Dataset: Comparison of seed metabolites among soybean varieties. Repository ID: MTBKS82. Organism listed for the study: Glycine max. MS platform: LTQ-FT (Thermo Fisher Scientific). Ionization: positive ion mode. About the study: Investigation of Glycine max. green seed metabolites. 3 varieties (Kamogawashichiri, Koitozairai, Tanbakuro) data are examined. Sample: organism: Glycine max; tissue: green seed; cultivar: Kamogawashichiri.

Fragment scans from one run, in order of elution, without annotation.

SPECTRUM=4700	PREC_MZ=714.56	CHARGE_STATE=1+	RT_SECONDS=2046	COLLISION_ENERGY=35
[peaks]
516.56 [2];
534.47 [17];
552.15 [2];
573.47 [5];
574.56 [2];
696.40 [100]

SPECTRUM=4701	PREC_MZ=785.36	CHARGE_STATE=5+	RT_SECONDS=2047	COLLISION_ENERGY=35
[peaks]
759.25 [1];
764.93 [9];
765.72 [2];
895.02 [1];
905.08 [1];
912.57 [2];
919.13 [4];
919.82 [2];
932.00 [2];
937.04 [2];
937.95 [4];
938.69 [1];
939.59 [1];
943.33 [1];
943.97 [17];
944.73 [5];
948.47 [2];
949.32 [3];
951.51 [4];
952.42 [4];
955.53 [17];
956.26 [100]

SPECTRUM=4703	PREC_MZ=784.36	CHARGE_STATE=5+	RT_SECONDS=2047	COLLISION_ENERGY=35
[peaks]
749.73 [1];
759.41 [1];
760.55 [1];
765.20 [10];
901.24 [1];
912.53 [2];
918.83 [4];
919.55 [2];
931.64 [1];
938.21 [3];
938.88 [2];
943.61 [10];
944.33 [13];
944.97 [5];
948.60 [4];
949.30 [3];
951.02 [2];
951.94 [4];
952.96 [3];
955.36 [5];
956.13 [100];
957.13 [7]

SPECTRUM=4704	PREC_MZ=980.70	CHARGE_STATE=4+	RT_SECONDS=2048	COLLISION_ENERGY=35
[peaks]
929.66 [18];
934.16 [42];
934.89 [39];
951.15 [14];
952.05 [13];
955.13 [14];
956.19 [49];
965.58 [14];
1153.90 [15];
1154.86 [15];
1183.00 [10];
1201.36 [13];
1206.87 [15];
1209.97 [12];
1216.03 [100];
1217.18 [37];
1241.09 [18];
1264.71 [22];
1268.26 [22];
1269.46 [12];
1274.11 [45];
1274.96 [11]

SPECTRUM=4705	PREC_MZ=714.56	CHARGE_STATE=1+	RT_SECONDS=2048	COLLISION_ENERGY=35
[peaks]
516.55 [3];
534.48 [18];
551.90 [2];
573.48 [6];
574.56 [1];
696.38 [100]

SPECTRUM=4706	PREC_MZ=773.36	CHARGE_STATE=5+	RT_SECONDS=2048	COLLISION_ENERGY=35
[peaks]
747.64 [2];
748.44 [1];
753.61 [9];
755.32 [1];
895.30 [1];
904.80 [2];
905.62 [4];
917.10 [1];
923.81 [5];
924.85 [2];
929.11 [3];
929.84 [16];
930.57 [3];
931.33 [2];
934.09 [2];
934.78 [1];
935.52 [2];
936.93 [2];
937.62 [4];
938.51 [6];
941.09 [8];
941.88 [100]

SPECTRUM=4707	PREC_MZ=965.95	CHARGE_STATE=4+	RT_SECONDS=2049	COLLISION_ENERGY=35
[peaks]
912.72 [14];
920.03 [100];
920.95 [17];
936.56 [14];
941.27 [46];
942.30 [27];
950.47 [17];
951.34 [43];
1154.07 [32];
1169.98 [16];
1201.14 [19];
1201.89 [17];
1206.71 [50];
1207.67 [18];
1215.86 [73];
1216.48 [67];
1217.17 [40];
1235.14 [14];
1241.10 [14];
1249.61 [16];
1255.04 [49];
1255.77 [28]

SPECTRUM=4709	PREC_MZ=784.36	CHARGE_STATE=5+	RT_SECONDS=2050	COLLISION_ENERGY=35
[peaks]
741.86 [2];
759.57 [1];
761.00 [1];
764.98 [10];
770.05 [2];
914.77 [1];
919.03 [2];
919.80 [1];
931.10 [1];
937.99 [2];
940.17 [1];
942.23 [2];
943.94 [21];
944.70 [11];
948.55 [2];
949.37 [2];
951.60 [3];
952.42 [5];
953.19 [3];
955.43 [15];
956.24 [100];
962.15 [2]

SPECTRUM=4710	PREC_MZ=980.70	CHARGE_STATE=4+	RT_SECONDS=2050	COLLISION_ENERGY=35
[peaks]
912.24 [11];
927.17 [16];
929.39 [12];
934.25 [65];
949.04 [14];
951.18 [16];
955.62 [22];
956.45 [17];
957.41 [17];
1154.29 [28];
1192.88 [13];
1201.71 [17];
1202.55 [12];
1206.39 [29];
1207.12 [14];
1207.86 [14];
1212.32 [12];
1216.14 [100];
1217.15 [28];
1225.13 [11];
1274.05 [43];
1275.38 [16]

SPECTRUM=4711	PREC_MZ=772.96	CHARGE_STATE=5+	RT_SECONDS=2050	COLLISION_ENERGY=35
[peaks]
748.07 [1];
753.61 [8];
754.65 [1];
883.60 [1];
895.31 [1];
904.78 [2];
905.52 [2];
909.79 [2];
916.89 [1];
923.99 [4];
927.43 [1];
929.59 [15];
930.37 [5];
931.16 [1];
934.37 [4];
935.26 [1];
937.03 [1];
938.14 [9];
941.88 [100];
943.18 [2]

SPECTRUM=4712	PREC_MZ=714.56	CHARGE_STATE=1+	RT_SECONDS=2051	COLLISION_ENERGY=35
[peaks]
262.44 [1];
516.52 [3];
534.42 [15];
552.09 [2];
573.46 [5];
574.48 [2];
696.38 [100]

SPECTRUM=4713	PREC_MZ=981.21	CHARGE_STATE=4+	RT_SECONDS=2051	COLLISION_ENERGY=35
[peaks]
929.47 [24];
934.42 [97];
935.61 [12];
948.78 [21];
951.19 [19];
952.14 [17];
955.85 [46];
956.71 [26];
961.99 [18];
1154.17 [28];
1201.47 [14];
1202.41 [17];
1206.53 [48];
1215.94 [100];
1216.88 [77];
1218.04 [18];
1224.97 [18];
1258.07 [13];
1268.45 [21];
1269.33 [17];
1274.14 [64];
1275.05 [31]

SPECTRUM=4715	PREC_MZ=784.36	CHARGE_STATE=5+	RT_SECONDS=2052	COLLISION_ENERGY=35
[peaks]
764.88 [7];
765.50 [3];
898.40 [2];
905.35 [2];
909.29 [2];
918.76 [2];
919.44 [4];
923.79 [1];
931.06 [2];
931.95 [2];
937.37 [1];
938.35 [5];
939.26 [3];
941.48 [2];
943.82 [18];
944.54 [14];
948.65 [7];
949.52 [3];
951.34 [6];
952.56 [11];
955.63 [47];
956.38 [100]

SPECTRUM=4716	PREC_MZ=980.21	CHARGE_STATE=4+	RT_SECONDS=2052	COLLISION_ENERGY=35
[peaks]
926.99 [24];
930.05 [28];
934.05 [49];
934.85 [24];
948.36 [18];
951.37 [30];
955.89 [43];
956.71 [36];
961.80 [25];
1154.35 [25];
1183.51 [29];
1207.24 [42];
1212.14 [33];
1215.72 [51];
1216.41 [100];
1217.32 [23];
1264.96 [18];
1268.17 [25];
1269.25 [23];
1273.53 [18];
1274.25 [60];
1275.02 [28]

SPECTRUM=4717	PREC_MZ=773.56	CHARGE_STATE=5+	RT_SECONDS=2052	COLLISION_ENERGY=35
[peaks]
748.11 [2];
753.79 [8];
905.13 [4];
906.12 [1];
917.05 [2];
923.82 [3];
924.75 [2];
927.12 [2];
929.46 [9];
930.20 [11];
930.99 [1];
934.51 [3];
935.50 [2];
937.37 [3];
938.43 [6];
941.00 [2];
941.88 [100]

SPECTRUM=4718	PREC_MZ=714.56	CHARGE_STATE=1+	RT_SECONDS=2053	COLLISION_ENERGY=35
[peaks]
516.48 [2];
534.50 [15];
552.19 [2];
573.48 [5];
574.48 [2];
696.43 [100]

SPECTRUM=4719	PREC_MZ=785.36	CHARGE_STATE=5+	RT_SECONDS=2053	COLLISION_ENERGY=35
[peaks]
762.47 [1];
765.16 [9];
769.96 [1];
905.31 [2];
912.48 [2];
915.86 [1];
919.22 [4];
920.11 [2];
924.28 [1];
931.35 [2];
938.14 [2];
939.03 [3];
943.62 [11];
944.30 [15];
945.03 [4];
948.83 [2];
951.46 [3];
952.22 [3];
952.84 [4];
955.35 [7];
956.18 [100];
957.66 [1]

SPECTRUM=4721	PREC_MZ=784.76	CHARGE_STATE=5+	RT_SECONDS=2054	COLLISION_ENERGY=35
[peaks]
759.36 [2];
764.96 [7];
765.84 [2];
905.24 [1];
912.30 [1];
919.36 [4];
920.36 [1];
923.78 [1];
931.09 [1];
932.38 [2];
937.98 [3];
938.78 [2];
941.48 [2];
944.03 [21];
944.80 [3];
949.06 [4];
951.47 [4];
952.40 [5];
955.50 [11];
956.26 [100]

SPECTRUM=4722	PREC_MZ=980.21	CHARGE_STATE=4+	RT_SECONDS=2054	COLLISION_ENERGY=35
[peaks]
909.57 [21];
926.95 [30];
929.87 [26];
934.34 [90];
935.02 [34];
948.99 [38];
950.61 [22];
955.68 [62];
956.48 [26];
961.86 [32];
1144.59 [23];
1154.36 [30];
1201.95 [21];
1206.42 [23];
1207.26 [53];
1211.99 [24];
1215.73 [59];
1216.33 [100];
1217.00 [51];
1225.18 [22];
1274.02 [95];
1274.77 [75]

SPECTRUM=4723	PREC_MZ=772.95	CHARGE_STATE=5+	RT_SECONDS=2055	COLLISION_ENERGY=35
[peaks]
747.46 [2];
753.62 [13];
754.30 [3];
755.61 [2];
758.64 [3];
895.27 [3];
904.57 [3];
905.34 [5];
906.33 [2];
912.28 [2];
923.94 [7];
924.87 [3];
929.63 [25];
930.32 [10];
931.05 [2];
934.61 [4];
937.08 [4];
937.83 [9];
938.64 [6];
939.38 [2];
941.56 [100];
942.32 [69]

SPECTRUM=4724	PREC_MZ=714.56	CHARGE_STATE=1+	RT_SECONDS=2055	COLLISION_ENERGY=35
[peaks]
516.55 [3];
534.42 [16];
552.10 [2];
573.52 [6];
574.56 [2];
696.38 [100]

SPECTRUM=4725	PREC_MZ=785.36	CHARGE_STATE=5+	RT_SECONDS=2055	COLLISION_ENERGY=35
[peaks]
764.93 [12];
765.79 [2];
905.50 [2];
909.63 [2];
912.14 [2];
919.41 [3];
930.81 [4];
931.63 [3];
934.50 [2];
937.30 [3];
938.44 [3];
943.83 [18];
944.55 [14];
945.21 [3];
948.85 [5];
949.61 [3];
951.53 [4];
952.33 [4];
953.03 [2];
955.63 [51];
956.33 [100];
957.32 [6]

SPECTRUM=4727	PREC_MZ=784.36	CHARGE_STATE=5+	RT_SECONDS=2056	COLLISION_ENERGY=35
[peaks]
764.32 [1];
765.11 [9];
891.43 [2];
905.27 [2];
909.51 [3];
912.51 [2];
919.18 [3];
919.92 [2];
931.44 [2];
934.48 [1];
938.03 [4];
938.86 [2];
943.86 [18];
944.70 [8];
948.85 [6];
949.73 [1];
951.66 [6];
952.58 [5];
953.27 [2];
955.53 [18];
956.22 [100];
957.42 [3]

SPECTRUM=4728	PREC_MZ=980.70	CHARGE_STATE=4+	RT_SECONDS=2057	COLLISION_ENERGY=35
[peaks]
922.85 [14];
927.38 [13];
929.59 [14];
933.99 [31];
934.81 [28];
948.87 [12];
952.38 [14];
955.56 [28];
956.22 [32];
1154.28 [20];
1201.41 [16];
1206.92 [26];
1211.23 [10];
1213.26 [12];
1216.14 [100];
1216.88 [20];
1258.19 [14];
1264.94 [11];
1268.40 [14];
1269.61 [10];
1274.06 [47];
1274.90 [38]

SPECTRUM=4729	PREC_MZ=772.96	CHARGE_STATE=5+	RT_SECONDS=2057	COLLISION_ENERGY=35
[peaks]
730.51 [2];
753.70 [7];
880.37 [2];
881.47 [1];
904.70 [2];
905.54 [5];
912.48 [1];
916.77 [1];
923.55 [5];
924.61 [3];
927.52 [2];
929.78 [23];
930.53 [5];
933.70 [3];
934.56 [4];
935.19 [3];
937.09 [3];
938.14 [3];
938.96 [2];
941.10 [10];
941.95 [100];
1183.22 [1]

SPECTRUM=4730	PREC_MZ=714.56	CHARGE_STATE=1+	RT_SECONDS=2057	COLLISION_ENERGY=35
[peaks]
516.51 [2];
534.38 [15];
552.23 [2];
573.53 [5];
574.56 [2];
696.38 [100]

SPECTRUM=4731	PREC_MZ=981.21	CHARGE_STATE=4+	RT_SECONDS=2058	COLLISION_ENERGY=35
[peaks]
929.64 [48];
934.14 [70];
934.95 [36];
949.16 [23];
950.63 [24];
951.68 [34];
955.99 [74];
956.94 [37];
1153.90 [24];
1154.62 [31];
1201.96 [20];
1206.36 [33];
1207.29 [33];
1210.37 [22];
1216.06 [92];
1216.76 [79];
1219.77 [18];
1264.94 [29];
1268.07 [22];
1268.87 [19];
1273.92 [100];
1274.83 [53]

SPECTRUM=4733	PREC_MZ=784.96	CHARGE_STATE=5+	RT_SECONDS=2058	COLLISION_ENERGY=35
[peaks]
756.05 [2];
759.78 [2];
765.18 [10];
901.07 [2];
909.49 [2];
912.27 [1];
919.24 [6];
920.58 [1];
931.11 [1];
938.18 [3];
939.29 [2];
941.24 [1];
943.68 [6];
944.34 [16];
948.64 [2];
949.29 [4];
951.26 [3];
951.89 [3];
952.71 [6];
953.45 [1];
955.48 [9];
956.20 [100]

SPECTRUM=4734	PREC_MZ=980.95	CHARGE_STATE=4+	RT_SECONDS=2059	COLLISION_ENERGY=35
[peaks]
926.72 [16];
929.28 [15];
934.07 [65];
934.99 [19];
936.87 [14];
944.19 [20];
948.46 [17];
951.14 [24];
955.42 [28];
956.36 [30];
1153.90 [33];
1201.73 [17];
1202.78 [12];
1206.65 [35];
1207.37 [20];
1209.97 [12];
1216.09 [100];
1217.11 [32];
1258.13 [14];
1268.33 [22];
1274.05 [72];
1275.01 [31]

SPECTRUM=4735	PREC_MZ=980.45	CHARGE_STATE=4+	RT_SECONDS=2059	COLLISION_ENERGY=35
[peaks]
923.85 [29];
929.55 [35];
930.27 [48];
934.15 [100];
934.95 [40];
948.83 [46];
949.93 [24];
951.11 [46];
952.36 [28];
955.81 [52];
956.66 [34];
958.11 [26];
1153.84 [27];
1183.50 [36];
1206.59 [58];
1207.71 [25];
1210.82 [23];
1215.56 [43];
1216.22 [99];
1217.19 [39];
1273.85 [44];
1274.60 [73]

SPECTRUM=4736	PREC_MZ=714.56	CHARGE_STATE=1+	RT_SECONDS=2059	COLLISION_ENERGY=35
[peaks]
516.56 [3];
534.41 [17];
552.26 [2];
573.51 [6];
574.61 [2];
601.50 [1];
696.39 [100]

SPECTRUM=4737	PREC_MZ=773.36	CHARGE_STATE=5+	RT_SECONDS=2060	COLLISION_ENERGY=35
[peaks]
730.63 [4];
748.08 [3];
753.38 [7];
754.00 [6];
758.83 [2];
895.40 [3];
904.93 [9];
905.82 [3];
917.59 [2];
923.80 [5];
924.63 [3];
929.55 [23];
930.29 [15];
931.18 [2];
934.06 [5];
934.80 [5];
935.83 [2];
937.32 [7];
938.46 [10];
941.54 [100];
942.16 [66];
942.90 [11]

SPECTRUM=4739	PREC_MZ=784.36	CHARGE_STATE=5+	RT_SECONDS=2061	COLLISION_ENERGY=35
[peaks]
742.18 [3];
760.00 [2];
765.01 [13];
876.92 [2];
909.54 [2];
919.08 [6];
920.03 [3];
923.79 [3];
931.26 [7];
937.50 [3];
938.45 [3];
939.38 [4];
941.09 [2];
944.08 [30];
945.13 [5];
949.11 [10];
951.95 [9];
952.66 [9];
955.78 [100];
956.50 [82];
961.94 [3];
1183.65 [3]

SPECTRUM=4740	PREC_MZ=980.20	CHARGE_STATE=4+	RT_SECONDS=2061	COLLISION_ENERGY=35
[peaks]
905.32 [15];
922.93 [14];
927.23 [32];
933.98 [42];
934.90 [37];
949.91 [14];
955.79 [51];
956.55 [38];
1154.29 [29];
1201.15 [22];
1202.51 [16];
1206.40 [19];
1207.30 [35];
1212.53 [24];
1215.86 [83];
1216.64 [55];
1217.55 [32];
1248.79 [15];
1258.44 [17];
1268.08 [15];
1274.38 [100];
1275.42 [20]

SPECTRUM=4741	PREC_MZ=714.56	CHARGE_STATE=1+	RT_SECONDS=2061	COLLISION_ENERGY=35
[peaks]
516.47 [2];
534.41 [17];
552.20 [2];
573.49 [6];
574.53 [2];
696.38 [100]

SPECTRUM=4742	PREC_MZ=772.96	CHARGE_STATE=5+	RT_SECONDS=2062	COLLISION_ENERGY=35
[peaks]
730.58 [1];
748.06 [1];
753.58 [5];
754.33 [3];
895.32 [1];
905.10 [6];
912.63 [1];
917.01 [1];
923.50 [2];
924.31 [3];
929.21 [2];
930.01 [21];
934.37 [2];
935.07 [1];
937.64 [2];
938.57 [3];
941.05 [2];
941.89 [100]

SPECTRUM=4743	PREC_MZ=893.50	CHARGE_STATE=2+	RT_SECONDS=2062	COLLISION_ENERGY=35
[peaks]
405.53 [24];
423.43 [100];
441.33 [20];
549.14 [9];
567.10 [36];
581.34 [89];
585.07 [38];
599.07 [38];
617.12 [30];
664.26 [9];
673.15 [18];
725.07 [77];
725.96 [8];
738.88 [10];
742.91 [94];
743.86 [16];
752.21 [59];
761.05 [100];
827.40 [57];
838.08 [7];
967.41 [12];
1025.06 [11]

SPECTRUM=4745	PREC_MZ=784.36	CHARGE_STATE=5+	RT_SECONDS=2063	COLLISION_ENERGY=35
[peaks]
738.63 [3];
742.33 [2];
765.09 [11];
770.28 [2];
905.01 [2];
905.84 [2];
909.49 [4];
919.34 [6];
931.35 [2];
933.96 [3];
938.56 [6];
939.45 [4];
943.70 [13];
944.33 [29];
945.15 [4];
948.86 [11];
951.45 [10];
952.36 [11];
953.33 [2];
955.78 [100];
956.49 [99];
962.18 [3]

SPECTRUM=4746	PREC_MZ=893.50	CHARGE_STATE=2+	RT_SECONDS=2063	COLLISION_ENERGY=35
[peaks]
405.40 [28];
423.42 [99];
424.48 [6];
441.35 [13];
567.04 [47];
581.45 [73];
585.09 [24];
599.30 [45];
617.12 [53];
618.42 [7];
664.30 [14];
673.32 [19];
725.19 [74];
741.83 [8];
742.99 [77];
752.28 [31];
753.01 [7];
761.18 [100];
795.86 [7];
827.10 [42];
827.90 [15];
966.18 [11]

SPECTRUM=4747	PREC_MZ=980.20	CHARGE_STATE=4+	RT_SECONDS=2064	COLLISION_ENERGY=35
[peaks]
929.42 [19];
930.28 [14];
934.18 [73];
935.13 [15];
950.52 [13];
951.60 [18];
956.00 [59];
1153.76 [18];
1154.48 [15];
1200.67 [18];
1201.40 [16];
1206.52 [29];
1207.18 [19];
1212.70 [14];
1215.98 [100];
1216.93 [23];
1249.03 [13];
1258.53 [15];
1264.71 [16];
1267.95 [18];
1274.07 [70];
1274.85 [24]

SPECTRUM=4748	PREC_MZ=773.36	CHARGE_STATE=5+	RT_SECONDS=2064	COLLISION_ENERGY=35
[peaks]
747.77 [1];
753.61 [7];
895.05 [2];
902.36 [1];
905.08 [5];
906.02 [2];
917.16 [2];
919.87 [1];
924.04 [3];
924.86 [2];
926.93 [2];
929.45 [9];
930.06 [11];
930.66 [2];
934.22 [1];
935.09 [2];
936.99 [3];
938.02 [5];
938.89 [2];
940.97 [2];
941.91 [100];
1183.32 [2]

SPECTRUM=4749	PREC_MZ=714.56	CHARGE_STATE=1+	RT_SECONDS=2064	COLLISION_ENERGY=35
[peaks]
516.48 [2];
534.45 [15];
552.13 [2];
573.56 [6];
574.50 [2];
696.36 [100];
697.41 [1]

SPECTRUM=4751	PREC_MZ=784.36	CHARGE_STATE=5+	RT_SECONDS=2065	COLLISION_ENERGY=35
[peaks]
742.15 [1];
764.79 [6];
765.51 [3];
905.40 [3];
909.63 [1];
912.10 [2];
919.12 [3];
919.99 [2];
932.54 [1];
933.86 [1];
936.90 [1];
937.95 [4];
938.75 [4];
943.61 [5];
944.31 [17];
948.25 [2];
949.18 [2];
951.09 [2];
952.18 [8];
953.18 [2];
955.40 [12];
956.25 [100]

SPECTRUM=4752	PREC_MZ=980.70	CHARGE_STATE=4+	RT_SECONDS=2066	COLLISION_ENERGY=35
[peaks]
922.46 [15];
929.80 [25];
934.44 [66];
949.24 [16];
951.24 [18];
952.16 [28];
955.94 [29];
956.89 [22];
957.63 [22];
1153.67 [20];
1154.33 [15];
1170.73 [15];
1202.14 [14];
1206.60 [34];
1207.50 [26];
1210.37 [15];
1216.06 [100];
1217.12 [38];
1264.67 [12];
1268.98 [20];
1274.33 [77];
1275.20 [15]

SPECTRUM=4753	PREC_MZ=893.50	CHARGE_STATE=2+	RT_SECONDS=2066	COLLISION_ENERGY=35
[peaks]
405.40 [13];
423.41 [75];
441.35 [15];
567.09 [38];
581.39 [57];
585.13 [15];
599.33 [27];
617.17 [32];
664.11 [7];
673.20 [20];
725.09 [71];
738.70 [9];
742.95 [100];
743.86 [12];
752.29 [53];
761.00 [65];
762.07 [12];
818.03 [11];
818.76 [7];
826.75 [16];
827.44 [13];
981.03 [13]

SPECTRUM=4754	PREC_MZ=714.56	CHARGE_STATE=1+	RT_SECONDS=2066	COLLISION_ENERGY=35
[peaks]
516.49 [3];
534.47 [17];
552.19 [2];
573.46 [6];
574.60 [2];
696.38 [100];
697.27 [1]

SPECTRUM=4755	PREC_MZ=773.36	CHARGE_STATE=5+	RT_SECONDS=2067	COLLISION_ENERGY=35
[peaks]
730.86 [1];
748.08 [2];
753.78 [8];
754.61 [2];
887.60 [1];
895.12 [1];
904.91 [4];
905.78 [3];
909.72 [1];
916.75 [1];
923.70 [2];
924.53 [2];
927.38 [1];
929.35 [5];
930.12 [20];
934.66 [2];
935.50 [2];
937.35 [5];
938.57 [6];
941.18 [9];
941.92 [100];
943.05 [3]

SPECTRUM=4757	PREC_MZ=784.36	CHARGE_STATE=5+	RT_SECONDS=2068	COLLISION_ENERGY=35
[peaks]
759.31 [1];
760.74 [2];
764.35 [3];
765.19 [6];
767.35 [1];
909.57 [2];
919.07 [2];
919.79 [2];
930.84 [2];
937.23 [2];
937.98 [2];
938.84 [3];
943.75 [12];
944.42 [8];
945.20 [2];
948.49 [2];
949.21 [3];
951.55 [5];
952.53 [7];
955.37 [10];
956.20 [100];
957.40 [3]

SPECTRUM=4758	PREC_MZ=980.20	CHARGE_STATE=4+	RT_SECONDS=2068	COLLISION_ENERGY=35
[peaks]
927.26 [16];
929.73 [22];
934.37 [62];
943.96 [10];
949.88 [11];
951.27 [24];
952.14 [14];
955.90 [30];
957.25 [17];
958.05 [13];
962.09 [13];
1153.93 [18];
1203.89 [11];
1206.84 [28];
1207.72 [13];
1216.05 [100];
1217.05 [40];
1225.42 [12];
1268.19 [14];
1269.01 [15];
1274.06 [52];
1274.84 [30]

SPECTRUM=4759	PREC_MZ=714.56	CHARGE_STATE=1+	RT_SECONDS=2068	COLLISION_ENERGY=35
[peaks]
516.60 [3];
534.43 [15];
552.10 [2];
573.53 [5];
574.46 [2];
696.37 [100]

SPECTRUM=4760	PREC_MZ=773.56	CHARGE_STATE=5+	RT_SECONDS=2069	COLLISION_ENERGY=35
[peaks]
730.61 [2];
748.47 [1];
753.69 [8];
754.43 [1];
895.02 [2];
904.74 [3];
905.45 [4];
917.11 [2];
923.67 [4];
924.51 [3];
926.92 [1];
929.73 [21];
930.68 [5];
934.37 [3];
935.11 [1];
937.39 [4];
938.22 [2];
939.15 [2];
941.15 [10];
941.97 [100];
943.62 [1]

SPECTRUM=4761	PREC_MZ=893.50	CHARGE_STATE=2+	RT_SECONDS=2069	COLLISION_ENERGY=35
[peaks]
365.39 [12];
405.39 [19];
423.40 [75];
441.29 [10];
549.28 [15];
566.95 [62];
581.42 [75];
585.07 [28];
599.25 [83];
617.21 [23];
673.08 [12];
725.21 [100];
743.09 [83];
744.25 [11];
752.23 [54];
761.02 [55];
802.44 [11];
817.81 [16];
827.11 [19];
869.10 [9];
966.27 [15];
980.72 [13]

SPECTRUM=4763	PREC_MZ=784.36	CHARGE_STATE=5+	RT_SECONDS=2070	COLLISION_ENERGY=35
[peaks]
761.39 [1];
764.93 [5];
765.65 [2];
770.32 [1];
909.23 [2];
919.04 [3];
919.76 [3];
931.35 [2];
937.66 [2];
938.60 [2];
941.74 [1];
943.34 [3];
944.02 [17];
944.76 [8];
945.84 [1];
948.64 [4];
949.72 [2];
951.29 [6];
952.39 [6];
955.47 [11];
956.17 [100];
957.23 [4]

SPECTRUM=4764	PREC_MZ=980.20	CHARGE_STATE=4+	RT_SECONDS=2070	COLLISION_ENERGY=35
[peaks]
909.63 [21];
926.99 [18];
929.64 [14];
933.86 [31];
934.56 [71];
935.62 [15];
945.52 [14];
951.30 [29];
952.34 [23];
956.00 [60];
956.80 [20];
962.05 [30];
1154.04 [27];
1155.06 [24];
1206.62 [28];
1207.70 [24];
1211.55 [18];
1215.68 [40];
1216.51 [100];
1268.68 [14];
1273.99 [72];
1274.79 [40]

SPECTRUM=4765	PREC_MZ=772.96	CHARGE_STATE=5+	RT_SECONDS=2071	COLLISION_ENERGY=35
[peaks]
730.69 [1];
748.16 [2];
753.64 [8];
754.60 [2];
895.42 [1];
904.94 [4];
905.67 [3];
913.59 [1];
916.82 [2];
923.81 [5];
924.83 [2];
926.31 [1];
927.33 [2];
929.29 [4];
929.99 [17];
930.83 [1];
934.51 [3];
935.23 [3];
937.91 [8];
938.87 [3];
941.11 [10];
941.95 [100]

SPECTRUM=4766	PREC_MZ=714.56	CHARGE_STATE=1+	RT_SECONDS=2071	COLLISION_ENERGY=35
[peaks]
516.58 [2];
534.40 [16];
552.26 [2];
573.58 [6];
574.52 [2];
696.38 [100];
697.42 [1]

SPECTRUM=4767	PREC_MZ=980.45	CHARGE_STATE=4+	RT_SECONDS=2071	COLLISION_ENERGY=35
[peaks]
923.15 [19];
927.67 [23];
929.75 [38];
933.99 [52];
934.71 [30];
951.46 [20];
955.36 [25];
956.43 [39];
1154.45 [30];
1155.16 [21];
1183.38 [26];
1206.41 [18];
1207.34 [25];
1210.24 [24];
1212.28 [21];
1215.97 [100];
1216.86 [84];
1240.99 [18];
1268.29 [20];
1269.06 [19];
1273.68 [26];
1274.42 [47]

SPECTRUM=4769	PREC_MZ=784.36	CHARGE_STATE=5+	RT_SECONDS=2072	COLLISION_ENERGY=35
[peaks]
755.70 [1];
759.23 [2];
764.82 [4];
765.47 [3];
909.46 [2];
912.65 [2];
919.25 [3];
931.04 [2];
931.91 [2];
937.94 [3];
938.87 [2];
941.61 [1];
943.51 [2];
944.17 [15];
944.95 [4];
949.06 [4];
951.02 [1];
951.88 [7];
952.90 [4];
955.44 [12];
956.24 [100];
962.36 [1]

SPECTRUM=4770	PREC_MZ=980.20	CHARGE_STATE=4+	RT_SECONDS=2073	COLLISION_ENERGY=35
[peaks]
927.32 [19];
929.55 [13];
934.22 [54];
950.93 [14];
955.48 [12];
956.50 [15];
957.67 [16];
1144.88 [13];
1153.67 [16];
1154.37 [17];
1155.12 [12];
1183.60 [19];
1207.27 [22];
1212.16 [12];
1215.40 [12];
1216.21 [100];
1216.93 [20];
1219.59 [13];
1242.27 [14];
1264.19 [18];
1273.85 [63];
1274.66 [50]

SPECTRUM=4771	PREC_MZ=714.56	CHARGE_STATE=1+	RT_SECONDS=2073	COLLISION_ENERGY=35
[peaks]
516.57 [3];
534.40 [16];
552.38 [2];
573.50 [7];
574.55 [2];
696.38 [100]

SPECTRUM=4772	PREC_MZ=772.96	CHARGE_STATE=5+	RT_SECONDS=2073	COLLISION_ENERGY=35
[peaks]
731.04 [1];
747.13 [1];
753.74 [7];
877.64 [1];
887.52 [1];
895.54 [1];
904.56 [2];
905.29 [3];
909.69 [1];
913.52 [1];
916.55 [1];
923.14 [1];
924.12 [3];
929.59 [15];
930.31 [9];
934.66 [2];
935.50 [2];
937.11 [3];
938.21 [6];
939.31 [1];
941.18 [7];
941.89 [100]

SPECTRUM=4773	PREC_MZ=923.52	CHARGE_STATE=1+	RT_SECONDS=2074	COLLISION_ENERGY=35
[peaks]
269.47 [1];
311.36 [1];
363.25 [1];
365.38 [7];
405.40 [26];
419.09 [1];
423.40 [100];
424.43 [2];
441.31 [6];
549.07 [6];
566.93 [42];
567.60 [1];
581.31 [82];
582.08 [2];
584.94 [4];
585.63 [1];
599.35 [21];
725.12 [72];
742.87 [12];
743.50 [3];
760.82 [1]

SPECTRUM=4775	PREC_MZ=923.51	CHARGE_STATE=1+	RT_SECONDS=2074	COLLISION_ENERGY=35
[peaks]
323.32 [1];
335.16 [2];
363.35 [2];
365.35 [7];
405.42 [20];
423.33 [100];
424.43 [4];
441.34 [6];
549.05 [6];
563.26 [1];
566.34 [4];
567.05 [44];
568.19 [2];
581.37 [74];
582.51 [3];
584.86 [5];
599.36 [16];
725.12 [53];
726.20 [4];
742.90 [11];
743.54 [4];
760.80 [2]
